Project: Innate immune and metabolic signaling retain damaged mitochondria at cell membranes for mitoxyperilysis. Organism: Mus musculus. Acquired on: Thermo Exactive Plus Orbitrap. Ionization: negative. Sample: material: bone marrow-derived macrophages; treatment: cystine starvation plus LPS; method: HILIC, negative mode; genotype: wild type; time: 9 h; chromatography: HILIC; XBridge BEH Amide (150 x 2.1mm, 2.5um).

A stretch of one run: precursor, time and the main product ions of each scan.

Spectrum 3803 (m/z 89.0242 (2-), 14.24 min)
S, over 40%: 89.0243. W, up to 10%: 71.0134; 87.0086.

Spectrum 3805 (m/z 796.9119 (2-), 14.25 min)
S, over 40%: 154.0510; 536.5037; 272.0776; 113.0241. M, 10 to 40%: 138.0559; 179.0563; 332.0983; 143.0349; 1449.6991; 126.0558; 987.6719; 161.0457; 735.7484; 170.0460; 1157.3243; 112.0402; 769.3157. W, up to 10%: 280.2666; 180.0673; 136.0402; 446.1093; 447.5994; 320.6194; 488.7828; 110.0609; 221.0660; 144.1818; 146.3713; 141.0191; 140.0715; 163.0903; 163.3166; 138.7287; 159.2029; 152.0355; 125.0243.

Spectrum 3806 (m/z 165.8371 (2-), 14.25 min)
S, over 40%: 165.8373. W, up to 10%: 79.9570; 106.9809; 149.0502; 124.0074; 80.9649; 102.0560; 148.0402; 122.0246.

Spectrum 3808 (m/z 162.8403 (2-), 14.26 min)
S, over 40%: 162.8391.

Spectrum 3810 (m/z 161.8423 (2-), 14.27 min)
S, over 40%: 161.8423. W, up to 10%: 162.8388.

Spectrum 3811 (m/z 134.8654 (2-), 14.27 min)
S, over 40%: 134.8654. W, up to 10%: 134.8944.

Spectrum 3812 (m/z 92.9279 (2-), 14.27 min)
S, over 40%: 92.9279. W, up to 10%: 93.0345.

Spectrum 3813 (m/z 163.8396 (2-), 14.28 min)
S, over 40%: 147.0453; 163.8398. M, 10 to 40%: 72.0087. W, up to 10%: 91.0552; 103.0554.

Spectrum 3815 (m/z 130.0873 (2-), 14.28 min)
S, over 40%: 130.0874. W, up to 10%: 88.0402.

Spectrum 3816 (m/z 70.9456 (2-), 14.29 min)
S, over 40%: 70.9457; 81.0983; 82.5661; 63.0988; 75.8232; 64.0048; 85.9278; 87.0003; 61.3345; 56.2059. M, 10 to 40%: 57.9065; 53.8162.

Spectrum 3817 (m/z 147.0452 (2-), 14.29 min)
S, over 40%: 147.0452. M, 10 to 40%: 85.0292.

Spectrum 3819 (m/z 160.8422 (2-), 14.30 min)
S, over 40%: 160.8422.

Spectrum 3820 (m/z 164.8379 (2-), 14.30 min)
S, over 40%: 164.8382. W, up to 10%: 148.0487; 72.0087.

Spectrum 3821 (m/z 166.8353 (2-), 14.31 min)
S, over 40%: 166.8356. W, up to 10%: 148.9733.

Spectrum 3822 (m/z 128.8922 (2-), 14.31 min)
S, over 40%: 128.8922. W, up to 10%: 85.0293; 111.0452.

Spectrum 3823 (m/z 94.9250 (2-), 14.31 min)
S, over 40%: 94.9250. W, up to 10%: 79.9571.

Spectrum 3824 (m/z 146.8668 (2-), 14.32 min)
S, over 40%: 146.8668. W, up to 10%: 85.0291; 103.0553.

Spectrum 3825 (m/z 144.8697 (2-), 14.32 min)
S, over 40%: 144.8698. W, up to 10%: 101.0608; 83.0500; 72.9428; 74.9397.

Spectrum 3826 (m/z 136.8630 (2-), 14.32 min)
S, over 40%: 136.8628. W, up to 10%: 93.0345; 59.8874.

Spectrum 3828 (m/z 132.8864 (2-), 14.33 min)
S, over 40%: 132.8679. M, 10 to 40%: 132.8863.

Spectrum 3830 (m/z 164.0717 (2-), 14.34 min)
S, over 40%: 147.0453; 164.0718. M, 10 to 40%: 72.0087. W, up to 10%: 91.0552; 103.0554.

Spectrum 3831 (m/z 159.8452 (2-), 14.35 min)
S, over 40%: 159.8452. W, up to 10%: 160.8421.

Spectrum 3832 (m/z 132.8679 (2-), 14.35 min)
S, over 40%: 132.8679. M, 10 to 40%: 132.8863.

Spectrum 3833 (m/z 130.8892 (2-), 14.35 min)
S, over 40%: 130.8893. W, up to 10%: 87.0449; 113.0244; 69.0341; 65.6333.

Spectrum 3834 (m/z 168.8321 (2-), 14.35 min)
S, over 40%: 168.8324. W, up to 10%: 126.9037.

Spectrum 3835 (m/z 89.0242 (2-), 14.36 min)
S, over 40%: 89.0243. W, up to 10%: 71.0134; 87.0085; 91.6331.

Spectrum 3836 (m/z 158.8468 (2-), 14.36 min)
S, over 40%: 158.8468. W, up to 10%: 97.0658; 115.0765; 59.0132.

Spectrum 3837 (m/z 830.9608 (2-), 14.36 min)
S, over 40%: 290.0883. M, 10 to 40%: 154.0511; 142.0510; 646.6165; 126.0560; 1626.9453. W, up to 10%: 168.0665; 291.0916; 170.0458; 138.0559; 180.0669; 143.0354; 150.0560; 179.0562; 1627.9449; 166.0509; 970.7155; 647.6195; 144.8696; 272.0776; 390.3750.

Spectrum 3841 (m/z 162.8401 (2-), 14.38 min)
S, over 40%: 162.8390.

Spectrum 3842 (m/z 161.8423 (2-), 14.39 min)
S, over 40%: 161.8424. W, up to 10%: 162.8386.

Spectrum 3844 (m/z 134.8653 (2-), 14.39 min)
S, over 40%: 134.8654. W, up to 10%: 91.6315.

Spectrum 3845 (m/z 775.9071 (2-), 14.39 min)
S, over 40%: 290.0882. M, 10 to 40%: 154.0511; 142.0510; 113.0245; 536.5046; 1516.8361; 126.0561. W, up to 10%: 168.0667; 138.0561; 170.0460; 143.0351; 112.0404; 161.0456; 179.0561; 860.6177; 291.0918; 119.0350; 1517.8379; 698.5596; 150.0562; 109.0295; 184.0616; 180.0668; 537.5082; 280.2646; 202.0723; 125.0244; 114.0559; 140.0718; 108.0455; 194.0459; 166.0513.

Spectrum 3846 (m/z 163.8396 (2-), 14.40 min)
S, over 40%: 163.8398; 147.0453. M, 10 to 40%: 72.0087. W, up to 10%: 91.0553; 103.0553; 91.6329.

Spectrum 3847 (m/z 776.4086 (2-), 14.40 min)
S, over 40%: 290.0882. M, 10 to 40%: 154.0511; 142.0510; 113.0245; 536.5046; 291.0916; 126.0561. W, up to 10%: 1517.8401; 168.0668; 1516.8365; 138.0561; 143.0351; 112.0404; 170.0460; 179.0563; 537.5073; 119.0350; 161.0457; 860.6151; 150.0561; 180.0667; 109.0295; 125.0246; 202.0722; 184.0617; 280.2649; 698.5593; 861.6175; 140.0719; 114.0560; 166.0509; 221.0670; 1518.8462; 255.2327; 364.1248.

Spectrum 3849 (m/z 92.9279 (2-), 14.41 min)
S, over 40%: 92.9279. W, up to 10%: 93.0344.

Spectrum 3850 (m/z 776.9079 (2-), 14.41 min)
S, over 40%: 290.0883. M, 10 to 40%: 154.0511; 142.0510; 291.0917; 113.0245; 126.0561; 536.5049. W, up to 10%: 168.0668; 170.0461; 138.0561; 143.0351; 1517.8411; 179.0562; 112.0405; 119.0350; 537.5080; 161.0457; 1518.8455; 1516.8368; 150.0563; 860.6184; 698.5608; 109.0295; 155.0543; 202.0724; 125.0244; 292.0931; 280.2645; 272.0773; 699.5647; 115.0038; 108.0455; 166.0512; 180.0667; 861.6210.

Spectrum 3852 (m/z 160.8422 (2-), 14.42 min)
S, over 40%: 160.8423.

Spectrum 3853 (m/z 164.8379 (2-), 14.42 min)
S, over 40%: 164.8380.

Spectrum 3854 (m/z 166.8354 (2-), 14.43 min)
S, over 40%: 166.8356. W, up to 10%: 148.9731.

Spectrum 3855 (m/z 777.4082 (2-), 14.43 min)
S, over 40%: 290.0882. M, 10 to 40%: 154.0511; 291.0915; 142.0510; 113.0245; 126.0560. W, up to 10%: 536.5062; 1518.8401; 138.0561; 168.0667; 112.0404; 179.0563; 537.5095; 143.0350; 119.0350; 170.0459; 150.0560; 202.0723; 1516.8370; 155.0543; 1517.8447; 292.0930; 161.0455; 180.0666; 861.6171; 109.0292; 166.0509; 108.0452; 114.0558; 125.0243; 194.0462; 221.0668; 140.0716; 115.0037.
